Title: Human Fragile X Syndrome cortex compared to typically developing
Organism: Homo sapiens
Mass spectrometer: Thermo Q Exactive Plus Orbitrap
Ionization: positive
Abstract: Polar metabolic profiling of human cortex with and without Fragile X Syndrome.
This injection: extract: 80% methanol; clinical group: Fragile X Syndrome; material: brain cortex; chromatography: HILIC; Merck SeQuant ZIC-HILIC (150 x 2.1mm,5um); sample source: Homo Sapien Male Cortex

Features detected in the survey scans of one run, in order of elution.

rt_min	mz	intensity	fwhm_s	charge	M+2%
4.52	114.091	4.8e5	7	-	-
4.52	114.106	1.7e5	10	-	-
4.52	210.079	1.0e5	24	-	-
4.52	326.146	3.9e4	7	-	-
4.55	172.060	9.3e4	23	-	-
4.55	219.142	8.5e4	24	-	-
4.55	140.071	6.6e4	9	-	-
4.57	90.055	5.7e5	27	-	-
4.57	114.080	2.3e5	12	-	-
4.57	355.158	8.4e4	16	-	-
4.57	371.327	6.9e4	9	-	-
4.57	145.134	6.0e4	10	-	-
4.57	180.049	6.0e4	22	-	-
4.57	92.058	5.4e4	39	-	-
4.60	144.066	5.2e5	45	-	-
4.60	110.060	1.8e5	29	-	-
4.60	72.045	1.1e5	62	-	-
4.60	91.029	9.3e4	22	-	-
4.60	156.150	7.3e4	55	-	-
4.62	114.078	5.1e5	6	-	-
4.62	182.165	4.6e5	168	-	-
4.62	157.134	2.6e5	151	-	-
4.62	102.128	1.8e5	194	-	-
4.62	166.078	1.1e5	13	-	-
4.64	333.176	2.9e5	22	-	-
4.64	142.123	1.0e5	185	-	-
4.64	178.035	9.9e4	46	-	-
4.64	124.112	9.6e4	53	-	-
4.67	325.154	4.7e5	26	1	-
4.67	86.072	3.7e5	23	-	-
4.67	157.170	2.4e5	55	-	-
4.67	228.122	2.1e5	17	-	-
4.67	242.158	1.9e5	37	-	-
4.67	249.107	1.0e5	17	-	-
4.67	366.152	9.5e4	14	-	-
4.67	339.141	8.1e4	10	-	-
4.67	193.122	7.8e4	17	-	-
4.67	95.050	6.3e4	24	-	-
4.69	211.200	1.5e5	77	-	-
4.69	74.098	7.6e4	12	-	-
